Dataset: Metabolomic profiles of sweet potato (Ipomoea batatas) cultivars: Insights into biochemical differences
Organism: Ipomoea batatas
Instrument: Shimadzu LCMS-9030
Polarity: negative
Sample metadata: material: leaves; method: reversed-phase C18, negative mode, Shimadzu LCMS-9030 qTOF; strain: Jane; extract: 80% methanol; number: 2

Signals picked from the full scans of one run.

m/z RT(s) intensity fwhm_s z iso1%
402.1640 515 1.7e3 6 1 39
385.1932 515 1.1e3 6 - -
112.9853 515 1.5e3 10 - -
840.4945 515 1.3e3 7 - -
316.9481 515 1.1e3 6 - -
431.1956 515 2.3e3 8 - -
653.2314 515 9.7e2 6 - -
412.1927 515 2.6e3 10 - -
470.1984 516 2.1e3 11 1 37
248.9605 516 1.3e3 10 - -
384.9356 516 1.2e3 5 - -
433.1918 516 1.0e3 8 - -
449.3809 517 1.1e3 3 - -
449.3953 517 1.8e3 1 - -
449.4120 517 1.3e3 4 - -
507.2266 517 9.8e2 8 - -
737.4971 520 1.2e3 24 - -
736.4939 521 2.5e3 25 - -
536.3890 521 1.8e3 90 - -
509.2890 521 9.0e2 12 - -
762.5305 523 8.9e2 7 - -
998.3736 523 1.8e3 9 - -
449.4113 524 1.2e3 8 - -
966.3927 524 3.2e3 11 - -
968.3904 524 1.9e3 10 - -
766.5269 524 1.1e3 11 - -
965.3983 524 1.1e3 11 - -
480.3103 525 2.0e3 10 1 34
960.3986 525 1.8e3 10 - -
996.3760 525 9.4e2 7 - -
962.3971 526 3.2e3 9 - -
515.3544 527 1.7e3 5 1 46
764.5285 527 9.6e2 12 - -
537.3879 530 9.0e2 18 - -
411.2918 531 9.2e2 4 - -
821.5443 533 1.7e3 9 - -
411.3189 533 1.6e3 3 - -
341.3067 533 9.1e2 6 - -
193.0506 534 1.3e3 12 - -
709.3377 536 1.4e3 10 - -
515.2790 537 1.5e3 17 - -
475.2857 538 3.0e3 14 - -
605.2783 538 1.2e3 6 - -
476.2872 539 1.0e3 10 - -
433.3240 542 1.1e3 6 - -
517.2945 544 9.4e2 6 - -
537.3877 547 1.1e3 25 - -
457.3332 553 3.5e3 6 1 39
766.5227 554 1.2e3 14 - -
765.5184 556 1.5e3 10 - -
609.3940 559 2.2e3 7 - -
831.5047 564 1.8e3 37 - -
465.3055 564 9.6e2 17 - -
661.2773 564 3.3e3 97 - -
961.6132 565 1.1e3 9 1 55
423.3098 565 1.2e3 6 - -
537.3875 565 1.0e3 20 - -
686.4863 567 2.2e3 62 - -
711.4982 567 1.0e3 26 - -
746.4997 571 9.1e2 7 - -
710.5224 571 1.0e3 5 - -
842.4748 571 9.6e2 4 - -
756.5289 572 2.0e3 6 1 54
711.4996 573 1.1e3 11 - -
413.3065 573 2.4e3 4 1 34
608.4266 574 2.3e3 7 - -
597.3938 575 1.9e3 6 1 53
619.4229 576 2.7e3 6 - -
609.3933 576 1.0e3 6 - -
458.3756 577 1.7e3 60 - -
662.2808 577 1.2e3 73 - -
687.4952 579 1.3e3 89 - -
833.5191 580 1.4e3 36 - -
525.3581 585 1.0e3 7 - -
776.5554 586 9.6e2 9 - -
311.2018 587 1.9e3 117 - -
549.4021 589 1.8e3 80 - -
659.4670 592 1.0e3 74 - -
477.2994 596 1.8e3 10 - -
451.2839 597 1.5e3 9 - -
834.6241 599 1.3e3 13 - -
787.6156 599 2.2e3 13 - -
824.5881 600 2.1e3 14 - -
823.5922 600 2.1e3 16 - -
920.5680 600 9.7e2 7 - -
833.6209 600 3.5e3 15 - -
797.5442 600 1.5e3 11 - -
550.4048 600 9.3e2 29 - -
918.5637 602 3.3e3 15 1 58
612.4129 603 2.6e3 9 - -
613.4086 603 2.7e3 8 1 39
825.5901 603 9.4e2 8 - -
623.4447 604 1.4e3 9 - -
839.5009 606 1.1e3 19 - -
981.7965 608 1.6e3 4 - -
982.7399 609 1.3e3 2 - -
703.3566 610 9.6e2 7 - -
975.5572 610 9.1e2 5 - -
982.7605 610 1.7e3 1 - -
981.7518 611 1.2e3 6 - -
982.7900 611 9.6e2 2 - -
586.3315 612 3.5e3 9 - -
623.3052 612 9.8e2 10 - -
621.3066 612 1.5e3 7 - -
587.3303 613 2.1e3 9 - -
434.3491 614 1.1e3 16 - -
852.6195 616 1.3e3 14 - -
850.6200 617 2.5e3 15 1 63
946.5955 617 1.6e3 16 1 70
814.6434 620 2.4e3 18 - -
830.4744 621 1.6e3 12 1 73
812.4642 621 1.6e3 12 - -
752.5191 621 9.4e2 13 - -
815.6470 621 1.5e3 13 - -
813.4666 621 1.0e3 12 - -
826.5318 622 3.2e3 13 1 52
808.5361 622 1.6e3 11 - -
811.5191 622 1.0e3 13 - -
775.5341 622 1.7e3 12 - -
842.4956 622 9.1e2 12 - -
861.6525 623 2.2e3 19 - -
758.7297 625 9.7e2 5 - -
810.5158 625 2.0e3 13 - -
758.7105 625 2.1e3 1 - -
734.4782 629 1.0e3 24 1 49
819.5269 635 1.4e3 5 - -
789.5169 643 1.1e3 8 - -
713.5167 643 1.1e3 6 - -
988.6322 649 9.3e2 13 - -
987.6283 650 1.4e3 13 - -
767.5325 655 1.1e3 11 - -
383.3534 656 2.6e3 8 - -
784.5600 657 1.5e3 6 - -
819.5281 659 1.1e3 7 - -
713.5135 661 8.9e2 12 - -
983.5971 663 2.1e3 8 - -
693.4513 663 1.3e3 12 - -
984.6005 664 1.4e3 8 - -
134.8942 677 1.5e3 14 - -
298.8073 681 9.5e2 19 - -
174.9558 682 2.7e3 19 - -
242.9434 684 1.1e3 8 - -
172.8304 688 1.2e3 17 - -
170.8329 688 1.5e3 18 - -
168.8359 688 1.0e3 10 - -
162.8388 692 1.6e3 8 - -
160.8417 694 1.8e3 6 - -
126.8806 694 9.0e2 18 - -
326.9037 696 1.2e3 46 - -
264.8754 697 1.1e3 5 - -
170.8706 698 1.3e3 24 - -
221.9467 698 1.8e3 18 - -
316.8015 699 1.3e3 19 - -
211.9177 700 1.1e3 14 - -
320.8862 700 2.0e3 23 - -
258.9160 701 2.1e3 32 - -
191.9308 701 9.2e2 21 - -
352.8538 702 1.1e3 20 - -
466.8173 702 9.9e2 9 - -
132.8674 702 1.6e3 31 - -
406.8606 703 1.1e3 17 - -
478.7900 703 9.4e2 18 - -
134.8649 703 1.7e3 32 - -
404.8470 703 1.2e3 20 - -
318.7988 703 1.0e3 15 - -
342.8204 704 2.0e3 23 - -
400.7756 704 1.0e3 8 - -
484.8036 704 1.6e3 15 - -
136.9094 704 1.4e3 21 - -
314.8494 704 9.0e2 9 - -
196.8874 704 2.3e3 31 - -
300.8324 704 1.4e3 18 - -
252.8295 704 1.3e3 17 - -
472.8340 705 1.3e3 18 - -
470.8262 705 1.8e3 13 - -
322.8798 705 2.8e3 17 - -
386.8417 705 3.3e3 22 - -
376.8513 705 1.3e3 22 - -
408.7914 705 1.2e3 2 - -
502.7620 705 1.0e3 20 - -
312.8519 705 1.7e3 18 - -
466.8172 705 1.1e3 13 - -
464.7768 705 9.7e2 8 - -
180.8994 706 3.1e3 25 - -
326.8303 706 3.0e3 20 - -
102.9483 706 1.4e3 22 - -
556.7217 706 1.0e3 9 - -
410.8039 706 2.5e3 19 - -
395.7824 706 1.0e3 17 - -
338.8690 706 2.5e3 12 - -
335.8624 707 1.5e3 12 - -
310.8633 707 1.5e3 23 - -
456.7559 707 1.5e3 17 - -
414.7552 707 1.5e3 16 - -
334.8638 707 1.2e3 14 - -
298.8350 708 3.1e3 19 - -
307.8568 708 2.9e3 31 - -
264.8744 708 1.8e3 23 - -
422.7893 708 8.8e2 14 - -
552.7247 708 1.0e3 12 - -
297.8290 708 9.0e2 9 - -
492.7715 709 1.5e3 17 - -
306.8682 709 1.5e3 18 - -
498.7845 709 1.8e3 14 - -
340.8359 709 2.5e3 22 - -
328.8294 709 1.5e3 18 - -
554.7203 710 2.5e3 13 - -
262.8583 710 2.2e3 17 - -
396.7888 710 1.9e3 15 - -
178.9775 710 1.1e3 20 - -
556.7223 710 9.3e2 6 - -
338.8737 710 1.1e3 2 - -
521.7739 710 1.1e3 12 - -
188.9330 710 1.0e3 20 - -
424.7841 711 3.1e3 16 - -
338.8695 711 1.5e3 2 - -
476.7763 712 1.6e3 18 - -
338.8649 712 1.9e3 2 - -
182.8968 712 1.0e3 22 - -
453.7872 712 1.0e3 17 - -
424.8187 714 1.2e3 23 - -
338.8603 716 1.7e3 5 - -
375.8444 716 9.9e2 29 - -
358.8170 716 9.0e2 4 - -
341.8353 716 8.9e2 1 - -
240.9105 717 1.1e3 33 - -
235.9261 728 9.6e2 11 - -
196.8894 728 1.1e3 1 - -
196.8867 729 1.1e3 1 - -
196.8921 730 1.0e3 1 - -
135.0447 731 9.3e2 3 - -
196.8873 732 1.1e3 5 - -
